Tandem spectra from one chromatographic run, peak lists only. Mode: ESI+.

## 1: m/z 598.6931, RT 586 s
# M/Z,INTENSITY [%]
111.1156,50
131.1401,51
222.1516,66
251.1960,52
286.2315,54
319.1796,51
320.2006,80
417.3601,61
439.3402,71
465.3859,56
498.5047,56
512.4573,52
525.2929,54
571.7436,58
583.3573,51
587.4172,58
587.8413,61
595.3967,76
595.5543,51
596.4274,83
596.4620,62
596.9138,100

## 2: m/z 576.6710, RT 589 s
# M/Z,INTENSITY [%]
78.9606,44
137.0966,44
166.1684,46
206.1086,45
260.1399,42
271.2214,43
277.1353,44
285.2393,74
314.2402,44
325.1154,42
335.2240,44
540.1683,44
540.3718,48
560.1545,43
561.4452,71
562.5137,42
565.3914,41
565.8977,48
566.3884,58
573.8994,60
574.4058,100
574.4594,54

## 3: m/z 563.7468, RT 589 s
# M/Z,INTENSITY [%]
68.9478,10
95.0834,11
109.0988,8
121.1001,17
137.1314,9
161.1286,9
173.1271,9
177.1606,13
233.2286,8
243.2096,9
261.2209,33
262.2211,14
285.2421,100
286.2447,32
287.2396,9
294.9348,18
335.2557,42
336.2567,18
339.2542,8
545.4541,19
546.4545,30
561.3986,17

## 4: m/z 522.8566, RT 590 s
# M/Z,INTENSITY [%]
115.1087,26
119.0875,33
142.9371,38
143.0446,30
156.0541,25
169.1906,31
214.1263,26
235.1237,26
244.9728,29
251.1022,28
260.1237,26
270.3152,34
271.3196,35
290.1567,28
310.7087,29
371.2282,26
380.0710,42
382.7367,32
518.9099,25
520.1771,25
520.5704,37
521.3268,100

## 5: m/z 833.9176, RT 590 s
# M/Z,INTENSITY [%]
135.1141,8
226.9910,8
299.0748,12
469.2834,14
470.2799,15
486.1302,9
511.1792,9
533.3961,9
537.3035,9
538.2954,11
765.5099,100
766.5142,51
766.6091,9
767.5267,42
768.5256,10
787.4876,18
788.5005,14
789.5010,14
831.1636,11
831.2450,15
831.5328,10
832.3402,9

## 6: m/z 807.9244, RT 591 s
# M/Z,INTENSITY [%]
195.1814,35
301.0905,36
373.1072,35
385.1770,32
386.1851,33
430.9149,42
440.1644,34
457.2019,36
469.1985,33
469.2788,36
470.2081,44
497.3051,100
509.2419,44
521.3076,42
523.2464,40
527.2782,32
593.3312,61
595.3459,54
653.3905,35
676.3464,35
805.2738,69
805.5099,76

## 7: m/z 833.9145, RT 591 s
# M/Z,INTENSITY [%]
138.0883,12
142.9397,11
165.1361,14
226.9481,24
230.0920,11
275.2209,22
276.0858,13
313.9258,15
397.1676,10
405.8070,12
493.1213,11
499.1621,13
507.2229,16
765.5089,100
766.5148,58
767.5295,15
788.4940,16
830.1951,13
830.4733,14
831.4498,11
831.4958,13
831.5414,13

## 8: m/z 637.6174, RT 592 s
# M/Z,INTENSITY [%]
119.0874,19
226.9479,35
325.1087,25
326.0942,24
331.3133,25
473.2238,23
504.2413,22
514.2376,21
545.2561,38
546.2461,41
549.2809,20
550.2023,21
559.2639,100
560.2739,48
561.2559,26
573.2353,24
587.2609,36
588.2778,20
590.2818,20
619.2874,35
620.2856,29
622.1649,21

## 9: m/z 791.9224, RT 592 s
# M/Z,INTENSITY [%]
55.9091,34
98.0580,36
105.0713,30
108.0640,30
181.1648,40
266.1525,34
335.2197,33
435.0095,32
486.4323,30
511.2892,39
521.3036,51
556.7512,32
616.5495,36
768.6815,32
788.4957,30
788.6584,31
789.4487,32
789.5112,100
789.5991,35
789.8257,31
790.2629,44
790.3087,47

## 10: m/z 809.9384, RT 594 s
# M/Z,INTENSITY [%]
185.0391,19
243.0830,33
326.1098,21
335.2193,21
381.0220,20
385.1814,28
469.2100,20
494.2381,20
495.2896,72
499.2244,22
501.2597,27
554.3011,21
567.3064,28
568.3237,21
696.4350,24
706.4045,21
710.4097,21
720.4327,29
806.2813,27
807.1458,22
807.3368,21
807.5251,100

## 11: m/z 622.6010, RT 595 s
# M/Z,INTENSITY [%]
129.0704,41
158.9655,36
179.1658,35
199.1440,36
245.2220,36
290.1398,45
311.2948,50
313.3096,37
316.2917,45
415.0507,44
426.2074,37
550.3586,37
586.3199,100
587.3262,74
588.3167,89
589.3307,91
607.4001,35
619.4937,40
620.2621,39
620.3674,39
620.5161,38
620.9705,35

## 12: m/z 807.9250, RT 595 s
# M/Z,INTENSITY [%]
185.0311,19
195.1830,22
301.0871,29
371.1617,21
373.1053,27
429.1776,25
495.2953,59
496.3029,35
497.3027,20
498.3063,39
553.3019,28
568.3100,26
582.3306,28
678.4302,22
689.4151,24
710.4249,26
719.4325,100
720.4353,38
721.4406,37
790.5266,28
804.2811,26
805.2623,32

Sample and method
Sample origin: Cyanobacteria
Acquired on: maXis
Preparation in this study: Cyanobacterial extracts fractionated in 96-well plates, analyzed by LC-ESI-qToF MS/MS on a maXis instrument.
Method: LC-ESI-qToF MS/MS, maXis
Dataset: Cyanobacteria
